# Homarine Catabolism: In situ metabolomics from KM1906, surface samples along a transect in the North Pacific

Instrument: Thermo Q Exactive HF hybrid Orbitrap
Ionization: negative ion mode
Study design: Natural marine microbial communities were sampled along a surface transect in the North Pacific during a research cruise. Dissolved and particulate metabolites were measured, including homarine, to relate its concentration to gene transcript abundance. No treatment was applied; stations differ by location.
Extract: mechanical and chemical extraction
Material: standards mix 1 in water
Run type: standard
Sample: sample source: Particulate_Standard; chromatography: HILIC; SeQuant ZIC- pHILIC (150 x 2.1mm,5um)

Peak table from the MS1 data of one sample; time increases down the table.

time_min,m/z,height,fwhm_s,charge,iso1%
0.39,61.001,1.8e5,18,-,-
0.39,170.996,6.2e4,12,-,-
0.40,195.906,3.1e5,85,-,-
0.40,350.861,1.3e5,44,-,-
0.40,221.154,1.1e5,20,-,-
0.40,63.961,7.2e4,39,-,-
0.44,109.941,1.9e5,69,-,-
0.45,238.128,9.3e4,78,-,-
0.45,99.925,7.5e4,11,-,-
0.45,123.894,4.9e4,19,-,-
0.47,132.056,2.5e5,12,-,-
0.47,91.029,2.1e5,5,-,-
0.47,123.055,1.2e5,14,-,-
0.47,253.217,6.7e4,16,-,-
0.48,265.158,5.9e4,8,-,-
0.50,188.093,6.4e4,11,-,-
0.50,185.010,6.0e4,5,-,-
0.50,215.083,4.8e4,10,-,-
0.50,117.055,4.3e4,8,-,-
0.52,259.921,7.0e4,12,-,-
0.53,118.926,9.1e4,28,-,-
0.53,227.111,8.7e4,12,-,-
0.53,72.008,5.4e4,13,-,-
0.55,82.960,5.0e4,10,-,-
0.56,146.024,6.8e4,10,-,-
0.58,107.035,1.9e5,10,-,-
0.58,120.056,9.4e4,10,-,-
0.58,111.936,9.1e4,59,-,-
0.59,224.038,6.4e4,10,-,-
0.61,117.091,2.5e5,55,-,-
0.61,157.011,9.4e4,7,-,-
0.61,96.969,4.8e4,15,-,-
0.63,82.040,1.8e5,12,-,-
0.63,61.998,1.7e5,88,-,-
0.63,91.029,1.3e5,10,-,-
0.63,326.188,8.0e4,11,-,-
0.63,81.045,7.9e4,9,-,-
0.63,121.051,6.1e4,6,-,-
0.66,227.107,1.1e5,18,-,-
0.66,134.972,6.6e4,13,-,-
0.66,219.175,5.8e4,10,-,-
0.66,185.010,5.1e4,8,-,-
0.67,283.638,7.8e4,91,-,-
0.69,99.925,7.0e4,47,-,-
0.69,151.039,4.9e4,7,-,-
0.71,211.912,2.7e5,8,-,-
0.71,61.017,2.2e5,7,-,-
0.71,212.240,1.2e5,6,-,-
0.71,283.630,4.9e4,12,-,-
0.74,196.903,9.0e4,52,-,-
0.74,215.082,6.7e4,9,-,-
0.74,339.904,5.3e4,8,-,-
0.75,227.103,1.1e5,16,-,-
0.75,185.154,6.2e4,12,-,-
0.75,128.034,5.0e4,19,-,-
0.78,167.057,1.3e5,61,-,-
0.78,206.163,1.1e5,44,-,-
0.78,100.039,6.0e4,25,-,-
0.78,123.827,4.1e4,9,-,-
0.80,88.039,6.7e4,33,-,-
0.81,292.192,9.0e4,33,-,-
0.84,107.049,6.9e4,15,-,-
0.84,99.044,4.6e4,6,-,-
0.86,233.924,7.5e4,18,-,-
0.88,212.016,9.1e4,8,-,-
0.88,66.009,7.0e4,19,-,-
0.88,134.972,6.8e4,11,-,-
0.88,171.102,5.6e4,7,-,-
0.88,87.008,5.1e4,8,-,-
0.89,277.145,6.3e4,6,-,-
0.91,123.055,9.3e4,12,-,-
0.91,158.126,6.9e4,6,-,-
0.91,74.990,5.0e4,12,-,-
0.91,283.630,4.2e4,6,-,-
0.92,61.017,1.3e5,6,-,-
0.92,227.099,1.1e5,18,-,-
0.92,155.946,6.9e4,49,-,-
0.92,94.931,5.6e4,6,-,-
0.94,274.881,5.5e4,10,-,-
0.97,224.038,6.8e4,21,-,-
0.97,185.010,5.6e4,6,-,-
0.99,92.024,1.2e5,8,-,-
0.99,206.046,4.9e4,5,-,-
1.02,288.909,1.3e5,8,-,-
1.02,116.933,9.0e4,60,-,-
1.02,118.926,5.4e4,11,-,-
1.03,134.972,7.5e4,11,-,-
1.03,100.039,5.0e4,8,-,-
1.06,107.035,1.9e5,19,-,-
1.06,91.029,1.8e5,8,-,-
1.06,82.040,1.6e5,6,-,-
1.06,145.051,1.0e5,10,-,-
1.06,65.997,1.0e5,13,-,-
1.06,151.039,8.9e4,20,-,-
1.08,87.008,7.8e4,32,-,-
1.08,339.904,5.9e4,28,-,-
1.08,94.931,5.9e4,8,-,-
1.08,99.044,4.8e4,13,-,-
1.09,212.240,1.1e5,5,-,-
1.09,134.960,8.0e4,63,-,-
1.09,414.876,5.0e4,5,-,-
1.11,212.017,1.1e5,11,-,-
1.11,257.925,6.7e4,26,-,-
1.13,114.935,1.6e5,97,-,-
1.13,61.001,1.4e5,7,-,-
1.13,283.630,4.0e4,9,-,-
1.14,298.914,6.5e4,9,-,-
1.16,219.175,6.3e4,14,-,-
1.17,286.912,1.7e5,50,-,-
1.17,63.961,6.5e4,17,-,-
1.17,164.035,6.0e4,19,-,-
1.19,411.090,5.4e4,8,-,-
1.20,276.932,8.1e4,32,-,-
1.20,196.903,7.1e4,27,-,-
1.20,78.973,4.4e4,6,-,-
1.23,188.093,9.1e4,8,-,-
1.23,474.286,8.5e4,30,-,-
1.23,208.044,6.6e4,19,-,-
1.23,335.903,5.0e4,13,-,-
1.25,310.902,1.5e5,34,-,-
1.25,414.876,7.3e4,6,-,-
1.28,64.000,1.1e5,51,-,-
1.28,165.019,8.6e4,33,-,-
1.28,337.331,7.7e4,56,-,-
1.28,156.943,5.9e4,9,-,-
1.29,241.218,8.5e4,26,-,-
1.29,171.066,6.5e4,8,-,-
1.31,232.924,2.8e5,58,-,-
1.31,61.001,1.3e5,5,-,-
1.31,292.892,1.1e5,32,-,-
1.31,211.063,7.1e4,7,-,-
1.31,122.966,5.9e4,11,-,-
1.31,215.083,5.8e4,7,-,-
1.33,265.148,1.3e5,16,-,-
1.33,227.093,1.2e5,30,-,-
1.33,96.969,7.4e4,27,-,-
1.33,138.940,5.6e4,7,-,-
1.36,435.958,2.0e5,6,-,-
1.37,297.153,2.5e5,9,-,-
1.37,253.217,7.0e4,10,-,-
1.37,72.992,5.8e4,22,-,-
1.37,72.008,5.5e4,6,-,-
1.37,172.007,5.2e4,7,-,-
1.39,447.135,1.1e5,7,-,-
1.39,192.911,9.6e4,34,-,-
1.40,290.140,2.4e5,6,-,-
1.40,123.905,6.0e4,15,-,-
1.45,323.063,2.2e5,6,-,-
1.45,561.096,1.3e5,9,-,-
1.45,665.020,1.1e5,6,-,-
1.45,350.861,9.1e4,26,-,-
1.45,474.286,7.9e4,15,-,-
1.45,476.073,7.0e4,5,-,-
1.45,151.039,7.0e4,17,-,-
1.45,150.027,7.0e4,8,-,-
1.46,199.170,3.1e5,12,-,-
1.46,82.029,8.3e4,13,-,-
1.46,164.035,5.1e4,16,-,-
1.46,224.038,4.4e4,9,-,-
1.50,248.080,1.6e5,20,-,-
1.50,134.972,7.1e4,22,-,-
1.50,257.925,6.9e4,8,-,-
1.51,132.056,9.5e4,8,-,-
1.53,61.002,6.6e4,8,-,-
1.53,185.010,5.7e4,7,-,-
1.53,158.016,4.5e4,6,-,-
1.54,288.909,7.0e4,6,-,-
1.56,185.154,1.0e5,13,-,-
1.57,173.118,6.9e4,8,-,-
1.57,107.049,6.1e4,11,-,-
1.62,221.154,1.0e5,12,-,-
1.64,78.973,5.9e4,10,-,-
1.65,141.000,3.1e5,78,-,-
1.65,74.993,1.8e5,18,-,-
1.65,227.087,1.6e5,17,-,-
1.65,212.132,1.3e5,84,-,-
1.65,168.050,1.2e5,51,-,-
1.65,93.018,8.7e4,6,-,-
1.65,146.024,7.6e4,61,-,-
1.67,303.035,3.2e5,7,-,-
1.67,150.027,7.9e4,6,-,-
1.67,463.004,7.6e4,5,-,-
1.68,344.048,2.6e5,6,-,-
1.68,380.978,2.4e5,6,-,-
1.70,114.935,1.7e5,19,-,-
1.70,212.017,1.3e5,26,-,-
1.70,265.157,8.5e4,32,-,-
1.71,165.040,2.0e5,8,-,-
1.71,93.019,7.8e4,7,-,-
1.73,212.240,2.1e5,11,-,-
1.73,63.961,7.7e4,10,-,-
1.75,132.056,3.0e5,7,-,-
1.75,68.013,2.3e5,6,-,-
1.75,120.056,1.7e5,6,-,-
1.75,134.035,1.5e5,9,-,-
1.75,130.040,1.3e5,6,-,-
1.75,81.045,1.3e5,5,-,-
1.75,171.066,1.2e5,7,-,-
1.75,133.051,1.1e5,6,-,-
1.75,111.019,9.5e4,5,-,-
